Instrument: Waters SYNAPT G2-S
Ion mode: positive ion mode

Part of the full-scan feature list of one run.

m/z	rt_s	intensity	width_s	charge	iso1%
158.0036	321	1.9e2	41	-	-
222.9590	326	8.2e2	209	-	-
307.8601	326	7.9e2	50	-	-
251.9007	326	7.7e2	53	-	-
140.9946	326	5.0e2	40	-	-
243.9012	326	3.6e2	28	-	-
168.9166	326	3.6e2	124	-	-
126.9598	326	3.4e2	177	-	-
348.8858	326	2.8e2	144	-	-
221.0745	326	2.0e2	45	-	-
196.9122	329	1.1e3	154	-	-
213.9221	329	9.7e2	149	-	-
261.1101	329	4.3e2	20	-	-
149.0236	329	3.9e2	28	-	-
192.9379	329	3.7e2	36	-	-
138.9832	329	3.5e2	36	-	-
219.9289	329	3.4e2	16	-	-
174.9388	329	3.2e2	76	-	-
207.9844	329	3.2e2	32	-	-
230.8882	329	2.3e2	41	-	-
280.8660	329	2.2e2	28	-	-
194.9281	329	1.9e2	20	-	-
211.9248	329	1.6e2	28	-	-
755.1182	334	1.4e3	12	-	-
243.8836	334	6.9e2	132	-	-
154.9906	334	1.5e2	60	-	-
398.1729	338	6.3e2	33	-	-
201.8862	338	6.2e2	112	-	-
225.9109	338	4.1e2	76	-	-
116.9698	338	2.5e2	56	-	-
219.0941	342	1.2e3	25	-	-
755.8759	342	6.8e2	40	-	-
191.9315	342	6.7e2	20	-	-
185.9270	342	5.1e2	23	-	-
357.8405	342	5.0e2	48	-	-
140.9916	342	4.4e2	20	-	-
114.9650	346	6.2e2	28	-	-
755.3579	346	5.8e2	33	-	-
648.1627	346	5.0e2	25	-	-
285.8807	346	4.5e2	60	-	-
331.2077	349	1.4e3	25	-	-
217.1052	349	1.3e3	57	-	-
648.0028	349	5.3e2	20	-	-
288.9178	349	4.6e2	68	-	-
365.1061	349	4.6e2	40	-	-
197.9136	354	9.2e2	32	-	-
329.2110	354	5.8e2	20	-	-
112.9666	354	5.3e2	36	-	-
230.0962	363	6.2e2	24	-	-
215.8891	366	6.8e2	81	-	-
215.1241	366	6.3e2	61	-	-
102.9544	366	5.5e2	268	-	-
714.8713	371	1.5e3	36	-	-
823.9583	371	1.3e3	21	-	-
185.1144	378	1.2e3	67	-	-
805.5495	392	1.5e3	38	-	-
791.5360	400	1.3e3	24	-	-
778.5326	400	1.0e3	24	-	-
235.1307	404	9.9e2	42	-	-
103.9558	404	9.5e2	38	-	-
571.2018	408	1.6e3	25	-	-
281.1887	408	1.3e3	42	-	-
809.5752	412	1.4e3	50	-	-
788.5181	412	1.0e3	100	-	-
144.9809	412	9.6e2	33	-	-
367.1921	416	1.2e3	33	-	-
156.8898	416	9.4e2	17	-	-
243.8839	416	7.4e2	21	-	-
373.2527	421	1.4e3	17	-	-
717.5200	421	7.1e2	21	-	-
349.1975	425	1.3e3	81	-	-
343.1891	425	1.1e3	75	-	-
143.9809	425	7.8e2	38	-	-
301.0731	430	1.3e3	64	-	-
405.1862	433	1.5e3	67	-	-
381.2598	433	1.4e3	55	-	-
538.2436	433	1.3e3	37	-	-
431.2019	433	1.2e3	21	-	-
403.1706	433	1.1e3	50	-	-
179.0852	437	1.6e3	25	-	-
153.0693	437	1.6e3	42	-	-
486.2609	437	1.6e3	26	-	-
467.2790	437	1.5e3	42	-	-
273.1838	437	1.4e3	59	-	-
175.1113	437	1.3e3	33	-	-
210.1352	437	1.3e3	25	-	-
215.1428	437	1.3e3	50	-	-
516.1815	437	9.0e2	21	-	-
305.1707	442	1.5e3	34	-	-
504.2725	442	1.4e3	34	-	-
152.0623	442	1.3e3	59	-	-
556.2200	442	1.3e3	38	-	-
168.0804	442	1.2e3	29	-	-
259.6149	442	1.2e3	21	-	-
379.2442	442	1.1e3	54	-	-
518.2234	442	1.1e3	21	-	-
363.1765	442	9.8e2	63	-	-
167.0860	442	6.6e2	25	-	-
443.3126	446	1.5e3	50	-	-
251.1793	446	1.5e3	38	-	-
